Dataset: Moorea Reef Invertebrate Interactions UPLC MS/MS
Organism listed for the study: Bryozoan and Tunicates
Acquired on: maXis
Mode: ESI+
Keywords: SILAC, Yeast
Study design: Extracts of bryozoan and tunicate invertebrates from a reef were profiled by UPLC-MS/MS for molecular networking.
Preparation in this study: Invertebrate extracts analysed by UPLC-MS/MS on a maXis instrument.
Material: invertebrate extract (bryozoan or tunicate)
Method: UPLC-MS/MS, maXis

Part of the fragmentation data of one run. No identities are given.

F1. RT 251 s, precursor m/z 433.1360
m/z | Relative intensity
207.1027 | 25
223.0742 | 25
274.9073 | 28
290.0153 | 24
291.8902 | 31
307.1565 | 29
318.1463 | 26
325.0991 | 23
343.1010 | 24
346.1532 | 22
353.7920 | 24
355.7859 | 32
355.8413 | 23
357.7924 | 28
357.7997 | 54
370.8080 | 100
371.1051 | 27
372.8065 | 42

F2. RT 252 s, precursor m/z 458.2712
m/z | Relative intensity
127.0335 | 45
129.0432 | 35
141.0099 | 37
141.0464 | 100
143.9967 | 38
153.9806 | 36
228.1466 | 48
281.2021 | 42
290.1372 | 38
322.3892 | 42
361.2571 | 34
385.2122 | 59
386.8613 | 42
389.8441 | 34
412.8449 | 42
413.2006 | 35
415.2732 | 34
442.8189 | 35

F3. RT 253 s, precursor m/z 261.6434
m/z | Relative intensity
122.0815 | 34
132.1001 | 36
133.9766 | 45
142.9818 | 44
143.0389 | 40
143.9977 | 55
164.9601 | 35
182.9793 | 34
190.9473 | 37
200.9359 | 100
207.9371 | 33
216.9057 | 48
226.9277 | 40
233.9269 | 36
236.9544 | 37
237.9423 | 36
242.2485 | 36
244.9401 | 34

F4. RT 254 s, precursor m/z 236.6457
m/z | Relative intensity
109.1044 | 23
138.9603 | 23
141.0460 | 100
156.9715 | 47
166.9638 | 24
182.1918 | 30
184.9811 | 27
185.0162 | 30
186.0376 | 30
191.9462 | 24
194.9505 | 40
211.0144 | 31
212.9593 | 29
216.1974 | 29
218.8992 | 25
230.0989 | 24
234.1643 | 27
234.9523 | 71

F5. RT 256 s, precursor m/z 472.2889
m/z | Relative intensity
121.0901 | 37
127.0331 | 45
141.0478 | 100
168.0268 | 38
185.0442 | 52
200.0824 | 33
230.0914 | 55
263.0926 | 40
323.9337 | 40
331.2197 | 41
343.8995 | 34
371.2333 | 34
375.3759 | 40
379.2060 | 35
396.2319 | 37
399.2307 | 35
429.3042 | 37
430.2979 | 37

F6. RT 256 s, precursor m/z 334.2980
m/z | Relative intensity
109.0649 | 61
131.9057 | 50
146.1167 | 100
184.2027 | 47
189.0773 | 48
212.0586 | 69
228.2332 | 48
230.2513 | 54
252.9177 | 43
256.9094 | 46
272.2599 | 81
275.1217 | 48
276.8981 | 48
276.9172 | 44
280.9120 | 56
300.9071 | 58
312.9315 | 49
323.2182 | 44

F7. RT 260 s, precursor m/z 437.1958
m/z | Relative intensity
140.0362 | 21
153.1230 | 28
198.1376 | 21
213.1666 | 21
233.1823 | 18
235.1667 | 19
261.0578 | 23
308.2364 | 21
315.0994 | 20
328.8604 | 19
337.8920 | 18
355.0241 | 24
380.9031 | 19
388.8828 | 19
390.3433 | 19
399.0045 | 20
406.7292 | 18
437.2001 | 100

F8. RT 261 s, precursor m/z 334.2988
m/z | Relative intensity
110.0580 | 45
116.0015 | 46
131.0005 | 42
146.1196 | 58
158.9238 | 48
162.1064 | 45
184.2001 | 50
199.0794 | 40
218.8963 | 41
228.2266 | 71
245.8668 | 60
260.9164 | 40
261.9005 | 45
265.0061 | 40
272.2563 | 100
294.9195 | 45
331.2127 | 41
334.3011 | 60

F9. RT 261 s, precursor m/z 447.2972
m/z | Relative intensity
96.9542 | 16
146.8171 | 14
163.1512 | 14
166.0628 | 13
192.0370 | 16
209.1318 | 13
301.1728 | 13
310.2736 | 12
312.2105 | 12
328.3806 | 16
341.0247 | 17
358.3858 | 12
365.8608 | 15
369.0864 | 17
387.0763 | 15
410.8426 | 12
445.2757 | 14
447.2939 | 100

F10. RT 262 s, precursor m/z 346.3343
m/z | Relative intensity
131.0004 | 68
218.8931 | 54
224.9045 | 49
235.1237 | 46
238.0975 | 44
253.1391 | 44
264.9151 | 49
269.9240 | 52
284.2151 | 44
284.2942 | 100
290.8999 | 44
291.0322 | 52
295.8840 | 49
297.1718 | 66
300.2105 | 48
320.8873 | 45
320.9229 | 61
344.1576 | 72

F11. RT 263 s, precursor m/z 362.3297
m/z | Relative intensity
110.0725 | 18
132.0997 | 21
134.0962 | 16
134.9382 | 16
135.9613 | 16
149.0547 | 21
172.0623 | 18
194.9225 | 20
207.1146 | 17
207.1432 | 17
212.2323 | 17
230.9308 | 18
233.9601 | 16
274.2757 | 29
300.2915 | 100
301.2852 | 39
301.9015 | 18
326.1066 | 16

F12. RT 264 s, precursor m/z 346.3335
m/z | Relative intensity
102.0928 | 18
114.0368 | 27
130.0710 | 19
161.9365 | 27
194.9058 | 22
200.9413 | 24
202.9509 | 18
203.9097 | 23
231.9414 | 18
235.1420 | 29
245.1494 | 21
250.8689 | 22
256.8742 | 22
284.2936 | 100
299.1225 | 20
319.0941 | 26
319.1794 | 20
321.9320 | 19
